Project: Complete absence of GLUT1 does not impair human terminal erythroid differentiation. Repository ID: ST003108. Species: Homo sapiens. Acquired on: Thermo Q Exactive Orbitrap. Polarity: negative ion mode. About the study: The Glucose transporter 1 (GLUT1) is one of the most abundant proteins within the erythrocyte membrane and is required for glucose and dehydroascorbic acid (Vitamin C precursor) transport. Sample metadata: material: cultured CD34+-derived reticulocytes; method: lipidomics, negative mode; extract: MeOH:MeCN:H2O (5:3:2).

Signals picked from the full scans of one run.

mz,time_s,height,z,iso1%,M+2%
127.0864,49,9.3e4,-,-,-
211.1083,49,6.9e4,-,-,-
163.0867,49,6.7e4,-,-,-
194.0928,49,4.0e4,-,-,-
224.1404,49,3.0e4,-,-,-
250.1559,49,2.6e4,-,-,-
175.0868,49,2.3e4,-,-,-
177.0773,49,1.8e4,-,-,-
284.1616,49,1.7e4,-,-,-
175.0616,49,1.5e4,-,-,-
267.1715,49,1.4e4,-,-,-
195.0769,49,1.4e4,-,-,-
210.1130,49,1.3e4,-,-,-
185.1287,49,1.2e4,-,-,-
245.1402,49,1.2e4,-,-,-
281.1756,49,1.2e4,-,-,-
241.0562,49,1.2e4,-,-,-
165.0771,49,1.0e4,-,-,-
132.0555,49,4.7e4,-,-,-
217.1089,49,3.4e4,-,-,-
171.0665,49,2.6e4,-,-,-
139.0501,49,2.2e4,-,-,-
189.0773,49,2.2e4,-,-,-
144.0556,49,2.0e4,-,-,-
156.0656,49,1.7e4,-,-,-
246.1248,49,1.7e4,-,-,-
178.0613,49,1.5e4,-,-,-
156.0557,49,1.2e4,-,-,-
162.9389,49,1.0e4,-,-,-
197.0925,50,4.5e4,-,-,-
157.0509,50,2.1e4,-,-,-
241.1555,50,1.7e4,-,-,-
745.1399,50,1.2e4,-,-,-
141.0104,50,2.3e4,-,-,-
174.1127,50,1.8e4,-,-,-
240.0588,50,1.2e4,-,-,-
243.1600,50,1.2e4,-,-,-
176.8581,51,8.9e4,-,-,-
327.1814,51,2.3e4,-,-,-
138.0660,51,2.0e4,-,-,-
180.1133,51,1.9e4,-,-,-
149.0598,51,1.1e4,-,-,-
259.1200,51,1.1e4,-,-,-
128.0704,51,1.0e4,-,-,-
265.9554,51,9.7e3,-,-,-
150.0662,51,1.2e5,1,9,-
139.0865,51,4.5e4,-,-,-
205.1088,51,3.7e4,-,-,-
211.8501,51,2.4e4,-,-,-
260.1405,51,1.8e4,-,-,-
223.1196,51,1.3e4,-,-,-
271.9406,51,1.2e4,-,-,-
342.0441,51,1.1e4,-,-,-
167.1180,51,1.1e4,-,-,-
213.8466,51,1.1e4,-,-,-
337.2361,52,1.0e4,-,-,-
232.1089,53,1.8e4,-,-,-
189.9788,53,1.1e4,-,-,-
224.1037,53,9.4e3,-,-,-
174.8600,53,1.2e5,-,-,-
212.8490,53,6.7e4,-,-,-
130.0398,53,5.8e4,-,-,-
210.8483,53,4.7e4,-,-,-
180.8550,53,4.2e4,-,-,-
295.1551,53,2.9e4,-,-,-
184.8579,53,2.7e4,-,-,-
214.8459,53,2.5e4,-,-,-
179.0928,53,2.2e4,-,-,-
179.1011,53,1.9e4,-,-,-
204.0257,53,1.5e4,-,-,-
173.0711,53,1.4e4,-,-,-
307.1551,53,1.3e4,-,-,-
177.8591,53,1.3e5,-,-,-
179.8594,53,6.9e4,-,-,-
182.8558,53,5.9e4,-,-,-
179.8561,53,3.7e4,-,-,-
181.8563,53,2.9e4,-,-,-
251.1650,53,2.4e4,-,-,-
263.1654,53,2.1e4,-,-,-
1175.1790,53,1.2e4,-,-,-
150.0008,53,1.1e4,-,-,-
271.2279,53,1.0e4,-,-,-
182.1178,53,9.6e3,-,-,-
167.1068,54,1.4e4,-,-,-
243.1349,54,1.2e4,-,-,-
138.0741,54,1.1e4,-,-,-
241.1088,54,1.1e4,-,-,-
159.0554,54,1.0e4,-,-,-
311.0240,54,1.0e4,-,-,-
241.0562,54,1.3e4,-,-,-
241.1192,54,1.2e4,-,-,-
209.1540,55,2.3e4,-,-,-
245.1402,55,1.3e4,-,-,-
212.1401,55,1.2e4,-,-,-
160.0871,55,1.1e4,-,-,-
214.1081,55,1.0e4,-,-,-
251.1402,55,1.1e4,-,-,-
240.0587,55,1.1e4,-,-,-
243.1246,56,2.0e4,-,-,-
198.1242,56,1.3e4,-,-,-
